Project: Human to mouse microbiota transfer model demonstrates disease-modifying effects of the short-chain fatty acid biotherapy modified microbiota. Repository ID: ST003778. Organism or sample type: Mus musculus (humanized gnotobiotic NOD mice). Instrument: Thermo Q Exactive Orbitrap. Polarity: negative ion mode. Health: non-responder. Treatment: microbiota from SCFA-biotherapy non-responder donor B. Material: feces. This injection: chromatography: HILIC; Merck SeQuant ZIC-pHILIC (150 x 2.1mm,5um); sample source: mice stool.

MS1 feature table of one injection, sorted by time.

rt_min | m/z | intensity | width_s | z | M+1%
12.66 | 352.0427 | 3.9e5 | 16 | - | -
12.66 | 450.1607 | 3.3e5 | 68 | - | -
12.68 | 158.0820 | 1.3e6 | 33 | - | -
12.68 | 168.0776 | 1.0e6 | 15 | - | -
12.68 | 266.0779 | 1.0e6 | 23 | - | -
12.68 | 257.0778 | 8.0e5 | 29 | - | -
12.68 | 293.1113 | 6.7e5 | 15 | - | -
12.68 | 252.0878 | 6.5e5 | 20 | - | -
12.68 | 287.1245 | 5.5e5 | 27 | - | -
12.68 | 132.5354 | 2.7e5 | 12 | - | -
12.68 | 347.1456 | 2.6e5 | 16 | - | -
12.69 | 162.9599 | 1.9e6 | 86 | - | -
12.69 | 381.1390 | 1.3e6 | 23 | 1 | 20
12.69 | 243.0494 | 9.5e5 | 30 | - | -
12.69 | 120.0697 | 8.1e5 | 13 | - | -
12.69 | 201.0770 | 6.2e5 | 47 | - | -
12.69 | 333.0282 | 4.0e5 | 26 | - | -
12.69 | 292.1663 | 3.2e5 | 17 | - | -
12.69 | 366.1389 | 3.1e5 | 36 | - | -
12.69 | 301.1255 | 3.0e5 | 31 | - | -
12.71 | 330.0606 | 2.7e6 | 15 | 1 | 14
12.71 | 282.0840 | 2.2e6 | 19 | - | -
12.71 | 287.0512 | 3.9e5 | 18 | - | -
12.71 | 298.1049 | 3.1e5 | 27 | - | -
12.72 | 166.9572 | 2.5e6 | 106 | - | -
12.72 | 184.9677 | 2.5e6 | 112 | - | -
12.72 | 283.0934 | 5.7e5 | 25 | - | -
12.72 | 213.0879 | 5.4e5 | 31 | - | -
12.72 | 234.0357 | 3.4e5 | 20 | - | -
12.72 | 255.0984 | 3.1e5 | 36 | - | -
12.74 | 222.0695 | 9.7e5 | 33 | - | -
12.74 | 297.1202 | 8.4e5 | 20 | - | -
12.74 | 299.0871 | 5.8e5 | 18 | - | -
12.74 | 373.1248 | 5.4e5 | 20 | - | -
12.74 | 155.0348 | 2.9e5 | 63 | - | -
12.75 | 178.0719 | 2.6e6 | 15 | 1 | 9
12.75 | 94.9804 | 1.8e6 | 4 | - | -
12.75 | 154.0619 | 8.5e5 | 24 | - | -
12.75 | 173.0646 | 5.9e5 | 28 | - | -
12.75 | 199.0282 | 4.1e5 | 24 | - | -
12.75 | 356.1208 | 2.9e5 | 21 | - | -
12.77 | 286.1882 | 1.6e6 | 20 | 1 | 13
12.77 | 194.0432 | 1.4e6 | 29 | - | -
12.77 | 245.0429 | 1.2e6 | 20 | - | -
12.77 | 281.0877 | 1.0e6 | 50 | - | -
12.77 | 288.0716 | 6.0e5 | 39 | - | -
12.77 | 117.0191 | 6.0e5 | 31 | - | -
12.77 | 371.0975 | 3.7e5 | 25 | - | -
12.77 | 156.0777 | 3.5e5 | 16 | - | -
12.77 | 355.1258 | 3.1e5 | 17 | - | -
12.77 | 121.0293 | 2.7e5 | 16 | - | -
12.78 | 140.9779 | 1.0e6 | 92 | - | -
12.78 | 225.0493 | 6.3e5 | 18 | - | -
12.78 | 313.0562 | 5.7e5 | 25 | - | -
12.78 | 152.0827 | 5.3e5 | 20 | - | -
12.78 | 318.0821 | 5.2e5 | 26 | - | -
12.78 | 204.0704 | 2.9e5 | 27 | - | -
12.80 | 296.0998 | 2.8e6 | 23 | - | -
12.80 | 218.0547 | 3.6e5 | 18 | - | -
12.80 | 368.0978 | 3.2e5 | 27 | - | -
12.80 | 408.1497 | 2.9e5 | 11 | - | -
12.80 | 294.9033 | 2.9e5 | 80 | - | -
12.81 | 196.0724 | 9.6e5 | 23 | - | -
12.81 | 218.1031 | 4.8e5 | 33 | - | -
12.81 | 325.0785 | 4.3e5 | 14 | - | -
12.81 | 413.1297 | 3.6e5 | 33 | - | -
12.81 | 345.2139 | 3.1e5 | 18 | - | -
12.81 | 387.1512 | 2.9e5 | 14 | - | -
12.83 | 94.9804 | 1.7e6 | 5 | - | -
12.83 | 288.1219 | 1.0e6 | 49 | - | -
12.83 | 122.0246 | 1.0e6 | 18 | - | -
12.83 | 224.0673 | 4.8e5 | 15 | - | -
12.83 | 277.0921 | 3.7e5 | 22 | - | -
12.85 | 129.0192 | 2.0e6 | 25 | - | -
12.85 | 231.0984 | 6.3e5 | 44 | - | -
12.85 | 357.0764 | 4.0e5 | 24 | - | -
12.85 | 345.1660 | 3.7e5 | 25 | - | -
12.85 | 311.0767 | 2.8e5 | 25 | - | -
12.85 | 403.0870 | 2.7e5 | 17 | - | -
12.86 | 188.9391 | 2.6e6 | 97 | - | -
12.86 | 190.0719 | 1.9e6 | 24 | - | -
12.86 | 232.0823 | 1.4e6 | 56 | - | -
12.86 | 246.0613 | 4.2e5 | 22 | - | -
12.88 | 162.0770 | 7.5e5 | 16 | - | -
12.88 | 154.0144 | 6.1e5 | 25 | - | -
12.88 | 432.1504 | 3.8e5 | 37 | - | -
12.88 | 315.2036 | 3.0e5 | 44 | - | -
12.89 | 267.0966 | 3.1e5 | 33 | - | -
12.89 | 263.0228 | 2.9e5 | 14 | - | -
12.91 | 258.1820 | 1.7e6 | 19 | - | -
12.91 | 89.0240 | 4.5e5 | 19 | - | -
12.91 | 221.0451 | 3.0e5 | 16 | - | -
12.91 | 85.0293 | 2.7e5 | 130 | - | -
12.92 | 94.9804 | 2.0e6 | 7 | - | -
12.92 | 281.0659 | 8.1e5 | 36 | - | -
12.92 | 99.0450 | 6.3e5 | 15 | - | -
12.92 | 148.0767 | 6.3e5 | 16 | - | -
12.92 | 302.0875 | 6.1e5 | 35 | - | -
12.92 | 273.1211 | 5.5e5 | 22 | - | -
12.92 | 204.0874 | 3.5e5 | 37 | - | -
12.92 | 345.1089 | 2.9e5 | 36 | - | -
12.94 | 239.0767 | 8.4e5 | 28 | - | -
12.94 | 348.0808 | 7.2e5 | 16 | - | -
12.94 | 165.0546 | 4.2e5 | 7 | - | -
12.94 | 193.0715 | 3.8e5 | 30 | - | -
12.94 | 126.9048 | 3.8e5 | 20 | - | -
12.94 | 347.0965 | 3.3e5 | 17 | - | -
12.94 | 307.0980 | 3.0e5 | 16 | - | -
12.94 | 189.0029 | 2.9e5 | 16 | - | -
12.95 | 158.1184 | 2.3e6 | 13 | 1 | 11
12.95 | 267.0719 | 2.0e6 | 60 | - | -
12.95 | 284.0444 | 1.3e6 | 21 | - | -
12.95 | 268.0683 | 4.3e5 | 19 | - | -
12.95 | 183.0276 | 4.3e5 | 16 | - | -
12.95 | 139.0376 | 2.7e5 | 11 | - | -
12.95 | 316.0875 | 2.7e5 | 25 | - | -
12.95 | 359.0907 | 2.6e5 | 10 | - | -
12.97 | 220.1188 | 2.9e6 | 14 | 1 | 10
12.97 | 354.1420 | 3.9e5 | 15 | - | -
12.98 | 167.0208 | 2.7e6 | 15 | - | -
12.98 | 253.0928 | 2.2e6 | 28 | 1 | 10
12.98 | 185.0123 | 1.3e6 | 14 | - | -
13.00 | 113.0355 | 1.8e6 | 50 | - | -
13.00 | 144.1027 | 5.3e5 | 11 | - | -
13.00 | 308.0125 | 4.7e5 | 17 | - | -
13.00 | 339.1921 | 3.9e5 | 8 | - | -
13.00 | 195.0386 | 2.9e5 | 32 | - | -
13.00 | 355.1259 | 2.6e5 | 13 | - | -
13.01 | 242.0410 | 1.5e6 | 18 | - | -
13.01 | 468.1717 | 5.8e5 | 37 | 1 | 32
13.01 | 165.0259 | 4.2e5 | 8 | - | -
13.01 | 328.1329 | 3.7e5 | 17 | - | -
13.01 | 489.1452 | 3.0e5 | 35 | - | -
13.01 | 163.0397 | 2.7e5 | 20 | - | -
13.03 | 362.1830 | 2.0e6 | 18 | 1 | 21
13.03 | 289.0691 | 8.2e5 | 21 | - | -
13.03 | 232.0934 | 5.6e5 | 38 | - | -
13.03 | 222.9146 | 3.7e5 | 45 | - | -
13.04 | 197.0452 | 1.6e6 | 23 | - | -
13.04 | 419.1408 | 7.5e5 | 15 | - | -
13.04 | 151.0610 | 7.4e5 | 14 | - | -
13.04 | 89.0239 | 4.7e5 | 6 | - | -
13.04 | 206.1030 | 4.0e5 | 13 | - | -
13.04 | 429.1480 | 3.7e5 | 35 | - | -
13.04 | 230.1142 | 3.7e5 | 25 | - | -
13.04 | 384.1648 | 3.2e5 | 14 | - | -
13.04 | 283.1130 | 2.9e5 | 14 | - | -
13.04 | 327.1557 | 2.7e5 | 24 | - | -
13.06 | 280.1038 | 1.7e6 | 28 | 1 | 13
13.06 | 405.0705 | 1.2e6 | 103 | - | -
13.06 | 343.0308 | 8.2e5 | 15 | - | -
13.06 | 545.1709 | 4.8e5 | 24 | - | -
13.06 | 167.9970 | 2.7e5 | 14 | - | -
13.06 | 159.0772 | 2.7e5 | 25 | - | -
13.06 | 427.1473 | 2.7e5 | 13 | - | -
13.06 | 241.0352 | 2.6e5 | 15 | - | -
13.07 | 190.0936 | 9.2e5 | 17 | - | -
13.07 | 132.0664 | 6.3e5 | 15 | - | -
13.07 | 187.0223 | 4.6e5 | 18 | - | -
13.07 | 539.1030 | 3.6e5 | 29 | - | -
13.07 | 253.0711 | 3.0e5 | 25 | - | -
13.09 | 237.0402 | 2.7e6 | 17 | 1 | 12
13.09 | 245.1140 | 1.8e6 | 64 | - | -
13.09 | 296.0864 | 9.7e5 | 22 | - | -
13.09 | 145.0616 | 7.9e5 | 22 | - | -
13.09 | 242.0666 | 7.6e5 | 65 | - | -
13.09 | 288.0819 | 4.4e5 | 61 | - | -
13.09 | 220.0604 | 2.8e5 | 19 | - | -
13.09 | 386.1298 | 2.7e5 | 24 | - | -
13.10 | 282.1090 | 1.8e6 | 23 | - | -
13.10 | 258.1087 | 9.9e5 | 16 | - | -
13.10 | 450.1251 | 3.0e5 | 21 | - | -
13.10 | 332.1462 | 3.0e5 | 24 | - | -
13.12 | 216.0510 | 9.5e5 | 36 | - | -
13.12 | 289.0918 | 5.4e5 | 36 | - | -
13.12 | 211.0278 | 3.3e5 | 15 | - | -
13.12 | 213.0072 | 2.9e5 | 13 | - | -
13.13 | 165.0549 | 4.8e5 | 26 | - | -
13.13 | 279.0721 | 3.4e5 | 65 | - | -
13.13 | 325.1001 | 2.7e5 | 39 | - | -
13.15 | 201.0401 | 1.3e6 | 20 | - | -
13.15 | 164.0387 | 1.1e6 | 16 | - | -
13.15 | 390.0784 | 1.0e6 | 26 | - | -
13.16 | 234.0614 | 4.3e5 | 27 | - | -
13.16 | 229.0826 | 3.4e5 | 50 | - | -
13.16 | 159.0661 | 3.2e5 | 48 | - | -
13.18 | 182.9966 | 1.8e6 | 20 | - | -
13.18 | 428.1421 | 1.3e6 | 27 | - | -
13.18 | 180.9580 | 2.8e5 | 106 | - | -
13.19 | 411.0575 | 7.1e5 | 20 | - | -
13.19 | 677.2128 | 5.3e5 | 17 | - | -
13.19 | 391.0745 | 3.8e5 | 20 | - | -
13.19 | 297.0831 | 2.8e5 | 77 | - | -
13.21 | 156.9429 | 8.2e5 | 159 | - | -
13.21 | 256.0591 | 4.5e5 | 17 | - | -
13.21 | 161.0562 | 3.8e5 | 19 | - | -
13.21 | 293.0448 | 3.7e5 | 17 | - | -
13.21 | 401.0715 | 3.1e5 | 45 | - | -
13.21 | 314.0707 | 2.7e5 | 26 | - | -
13.22 | 244.0459 | 1.1e6 | 16 | - | -
13.22 | 311.0988 | 5.6e5 | 56 | - | -
13.22 | 300.0717 | 4.1e5 | 42 | - | -
13.22 | 307.0665 | 3.2e5 | 22 | - | -
13.22 | 416.1780 | 2.8e5 | 55 | - | -
13.24 | 256.0937 | 1.1e6 | 22 | - | -
13.24 | 352.1251 | 5.0e5 | 24 | - | -
13.25 | 343.1025 | 4.9e5 | 61 | - | -
13.25 | 387.2241 | 2.6e5 | 15 | - | -
13.27 | 461.1506 | 3.5e5 | 35 | - | -
13.28 | 173.0929 | 1.4e6 | 20 | - | -
13.30 | 304.1034 | 1.6e6 | 79 | - | -
13.30 | 221.0123 | 5.5e5 | 16 | - | -
13.30 | 299.1362 | 4.2e5 | 16 | - | -
13.30 | 140.9655 | 4.2e5 | 127 | - | -
13.31 | 203.0670 | 3.0e6 | 54 | 1 | 8
13.31 | 174.0769 | 1.4e6 | 18 | - | -
13.31 | 201.1243 | 4.7e5 | 13 | - | -
13.31 | 372.2240 | 4.7e5 | 23 | - | -
13.31 | 335.0775 | 3.7e5 | 31 | - | -
13.31 | 165.0258 | 2.8e5 | 16 | - | -
13.35 | 335.1229 | 6.2e5 | 16 | 1 | 27
13.35 | 170.9967 | 3.7e5 | 14 | - | -
13.35 | 244.0933 | 2.7e5 | 18 | - | -
13.36 | 115.0035 | 5.0e5 | 26 | - | -
13.36 | 285.1090 | 3.3e5 | 82 | - | -
13.38 | 426.1262 | 2.1e6 | 19 | 1 | 21
13.38 | 418.1463 | 6.1e5 | 36 | - | -
13.38 | 330.0805 | 5.5e5 | 26 | - | -
13.39 | 251.0561 | 9.3e5 | 20 | - | -
13.39 | 189.0767 | 9.2e5 | 39 | - | -
13.39 | 448.1081 | 3.5e5 | 19 | - | -
13.39 | 222.9917 | 2.8e5 | 13 | - | -
13.41 | 244.1663 | 4.1e5 | 16 | - | -
13.41 | 366.0456 | 3.8e5 | 21 | - | -
13.41 | 234.0439 | 2.6e5 | 36 | - | -
13.42 | 257.1140 | 2.5e6 | 38 | - | -
13.42 | 207.0297 | 1.6e6 | 16 | 1 | 10
13.42 | 318.1305 | 1.4e6 | 39 | - | -
13.42 | 364.0488 | 6.4e5 | 23 | - | -
13.42 | 309.1020 | 5.9e5 | 21 | - | -
13.42 | 809.2550 | 4.6e5 | 16 | 1 | 41
13.42 | 194.0324 | 3.9e5 | 22 | - | -
13.44 | 310.0784 | 3.1e5 | 25 | - | -
13.44 | 225.0601 | 3.1e5 | 34 | - | -
13.45 | 294.0840 | 1.8e6 | 18 | 1 | 13
13.47 | 295.1032 | 2.2e6 | 50 | - | -
13.48 | 224.0562 | 2.0e6 | 47 | - | -
13.48 | 345.0802 | 5.0e5 | 40 | - | -
13.48 | 245.0776 | 5.0e5 | 22 | - | -
13.48 | 405.0478 | 4.3e5 | 21 | - | -
13.48 | 279.0960 | 3.3e5 | 41 | - | -
13.50 | 238.0720 | 2.0e6 | 15 | - | -
13.50 | 334.0771 | 1.6e6 | 37 | - | -
13.50 | 191.0671 | 5.2e5 | 23 | - | -
13.50 | 327.1167 | 4.2e5 | 30 | - | -
13.50 | 399.1513 | 3.2e5 | 47 | - | -
13.50 | 321.1680 | 2.7e5 | 30 | - | -
13.51 | 163.0246 | 9.8e5 | 17 | - | -
13.51 | 187.0610 | 7.2e5 | 64 | - | -
13.51 | 306.1056 | 5.2e5 | 14 | - | -
13.51 | 345.1417 | 5.1e5 | 29 | - | -
13.51 | 331.0803 | 4.8e5 | 35 | - | -
13.51 | 318.0653 | 4.3e5 | 22 | - | -
13.51 | 224.0201 | 3.4e5 | 26 | - | -
13.51 | 94.0296 | 3.2e5 | 34 | - | -
13.53 | 271.1296 | 8.3e5 | 17 | - | -
13.53 | 355.1496 | 4.9e5 | 19 | - | -
13.53 | 243.0621 | 4.3e5 | 18 | - | -
13.53 | 194.0822 | 4.2e5 | 15 | - | -
13.54 | 241.1304 | 2.5e6 | 16 | 1 | 12
13.54 | 274.0561 | 5.5e5 | 21 | - | -
13.54 | 236.0569 | 3.0e5 | 39 | - | -
13.54 | 263.1123 | 2.9e5 | 18 | - | -
13.56 | 440.2547 | 2.0e6 | 49 | 1 | 31
13.56 | 359.0753 | 4.8e5 | 41 | - | -
13.56 | 351.0387 | 4.4e5 | 15 | - | -
13.56 | 273.1455 | 4.2e5 | 18 | - | -
13.56 | 941.2951 | 3.5e5 | 17 | - | -
13.57 | 195.0078 | 5.5e5 | 12 | - | -
13.57 | 448.1456 | 2.9e5 | 47 | - | -
13.59 | 297.1064 | 6.1e5 | 23 | - | -
13.59 | 362.1828 | 4.7e5 | 15 | - | -
13.60 | 302.1356 | 1.8e6 | 18 | 1 | 15
13.60 | 226.0718 | 8.0e5 | 43 | - | -
13.60 | 405.1500 | 4.2e5 | 23 | - | -
13.60 | 375.1391 | 3.2e5 | 19 | - | -
13.62 | 338.1093 | 3.9e5 | 26 | - | -
13.62 | 294.0083 | 3.2e5 | 22 | - | -
13.63 | 301.1044 | 1.2e6 | 30 | - | -
13.63 | 212.0563 | 9.7e5 | 34 | - | -
13.63 | 189.0474 | 5.2e5 | 17 | - | -
13.63 | 362.1328 | 4.5e5 | 15 | - | -
13.63 | 179.5668 | 3.0e5 | 13 | - | -
13.65 | 191.0559 | 1.6e6 | 66 | - | -
13.65 | 363.1661 | 1.4e6 | 16 | 1 | 21
13.65 | 228.0365 | 1.4e6 | 20 | - | -
13.65 | 102.0559 | 1.1e6 | 19 | - | -
13.65 | 358.0554 | 4.9e5 | 20 | - | -
13.65 | 139.0228 | 3.7e5 | 30 | - | -
13.65 | 507.2445 | 3.0e5 | 21 | - | -
13.65 | 111.0086 | 2.6e5 | 27 | - | -
13.66 | 414.1381 | 4.1e5 | 19 | - | -
13.66 | 245.0928 | 3.0e5 | 20 | - | -
13.68 | 313.0986 | 1.0e6 | 28 | - | -
13.68 | 324.1312 | 5.5e5 | 36 | - | -
13.68 | 215.0325 | 2.7e5 | 23 | - | -
13.70 | 355.1131 | 7.4e5 | 14 | - | -
13.70 | 250.0449 | 6.3e5 | 18 | - | -
13.70 | 209.0453 | 4.9e5 | 28 | - | -
13.71 | 182.0569 | 5.6e5 | 27 | - | -
13.71 | 152.9861 | 5.5e5 | 13 | - | -
13.71 | 107.0487 | 3.9e5 | 15 | - | -
13.71 | 167.0586 | 2.7e5 | 19 | - | -
13.73 | 333.1304 | 4.9e5 | 13 | - | -
13.73 | 154.0179 | 3.4e5 | 15 | - | -
13.73 | 368.0386 | 3.3e5 | 19 | - | -
13.73 | 222.0193 | 3.1e5 | 22 | - | -
13.74 | 374.1565 | 1.2e6 | 23 | 1 | 17
13.74 | 272.0888 | 9.8e5 | 35 | - | -
13.74 | 286.1052 | 9.7e5 | 36 | - | -
13.74 | 160.0613 | 7.4e5 | 50 | - | -
13.74 | 266.0277 | 5.0e5 | 22 | - | -
13.74 | 238.0830 | 5.0e5 | 35 | - | -
13.74 | 456.1730 | 4.4e5 | 25 | - | -
13.74 | 264.0623 | 3.9e5 | 24 | - | -
13.76 | 253.1190 | 4.8e5 | 24 | - | -
13.76 | 679.2281 | 4.4e5 | 15 | - | -
13.76 | 219.0872 | 4.1e5 | 33 | - | -
13.76 | 299.0406 | 3.8e5 | 20 | - | -
13.76 | 197.0123 | 3.2e5 | 15 | - | -
13.76 | 373.1352 | 2.8e5 | 16 | - | -
13.77 | 123.0693 | 3.6e5 | 15 | - | -
13.77 | 173.0090 | 2.7e5 | 23 | - | -
13.80 | 258.0611 | 1.0e6 | 34 | - | -
13.80 | 339.0927 | 8.4e5 | 36 | - | -
13.80 | 312.1199 | 5.4e5 | 20 | - | -
13.80 | 186.5746 | 4.0e5 | 17 | - | -
13.80 | 218.0776 | 3.3e5 | 27 | - | -
13.80 | 186.0517 | 2.6e5 | 18 | - | -
13.82 | 263.0599 | 1.7e6 | 48 | - | -
13.82 | 239.1146 | 1.3e6 | 15 | 1 | 11
13.82 | 231.0983 | 1.1e6 | 43 | - | -
13.82 | 296.0763 | 1.1e6 | 20 | - | -
13.82 | 203.1035 | 8.4e5 | 17 | - | -
13.82 | 227.0559 | 5.2e5 | 41 | - | -
13.82 | 459.1718 | 3.0e5 | 18 | - | -
13.82 | 337.0716 | 2.9e5 | 18 | - | -
13.83 | 196.0249 | 6.9e5 | 23 | - | -
13.83 | 373.1604 | 5.2e5 | 33 | - | -
13.83 | 182.0445 | 2.8e5 | 36 | - | -
13.83 | 385.0442 | 2.8e5 | 26 | - | -
13.85 | 206.0666 | 3.5e5 | 24 | - | -
13.86 | 230.0126 | 2.9e5 | 25 | - | -
13.86 | 152.0351 | 2.8e5 | 21 | - | -
13.88 | 415.1750 | 7.8e5 | 26 | - | -
13.88 | 419.1663 | 5.1e5 | 16 | - | -
13.88 | 126.5297 | 4.3e5 | 28 | - | -
13.89 | 270.1093 | 2.6e6 | 16 | 1 | 13
13.89 | 274.0813 | 4.9e5 | 15 | - | -
13.89 | 343.0606 | 4.0e5 | 22 | - | -
13.89 | 176.0441 | 3.4e5 | 15 | - | -
13.91 | 272.1726 | 3.3e5 | 17 | - | -
13.91 | 335.0922 | 3.1e5 | 26 | - | -
13.92 | 292.0902 | 4.0e5 | 15 | - | -
13.94 | 250.0930 | 2.8e6 | 47 | - | -
13.95 | 360.1417 | 6.9e5 | 60 | - | -
13.97 | 371.1575 | 6.0e5 | 36 | - | -
13.98 | 341.1340 | 4.8e5 | 21 | - | -
13.98 | 284.0384 | 3.8e5 | 27 | - | -
13.98 | 350.1581 | 3.4e5 | 17 | - | -
13.98 | 251.0961 | 3.3e5 | 31 | - | -
13.98 | 256.0715 | 3.0e5 | 29 | - | -
14.00 | 224.0674 | 9.1e5 | 16 | - | -
14.00 | 394.1245 | 3.7e5 | 29 | - | -
14.01 | 248.1135 | 4.1e5 | 17 | - | -
14.01 | 276.0487 | 3.0e5 | 30 | - | -
14.01 | 184.0725 | 2.6e5 | 26 | - | -
14.03 | 391.1350 | 5.1e5 | 24 | - | -
14.03 | 292.1041 | 3.3e5 | 54 | - | -
14.03 | 219.0702 | 2.9e5 | 56 | - | -
14.04 | 414.1987 | 3.3e5 | 19 | - | -
14.04 | 325.1147 | 3.2e5 | 47 | - | -
14.04 | 161.9990 | 3.2e5 | 17 | - | -
14.06 | 181.0715 | 1.3e6 | 21 | - | -
14.06 | 318.0956 | 3.5e5 | 16 | - | -
14.06 | 343.1502 | 2.6e5 | 31 | - | -
14.07 | 277.0560 | 3.5e5 | 26 | - | -
14.09 | 243.0177 | 1.1e6 | 48 | - | -
14.09 | 176.0562 | 1.1e6 | 26 | - | -
14.09 | 333.0280 | 9.3e5 | 18 | - | -
14.09 | 244.1663 | 4.1e5 | 16 | - | -
14.09 | 223.0247 | 4.0e5 | 16 | - | -
14.10 | 218.0668 | 3.0e6 | 48 | - | -
14.10 | 210.0772 | 4.8e5 | 33 | - | -
14.10 | 225.0493 | 3.4e5 | 29 | - | -
14.12 | 191.0195 | 1.7e6 | 23 | - | -
14.12 | 202.0355 | 1.3e6 | 32 | - | -
14.12 | 222.0981 | 9.8e5 | 26 | - | -
14.12 | 129.0191 | 9.2e5 | 17 | - | -
14.12 | 190.0508 | 6.1e5 | 20 | - | -
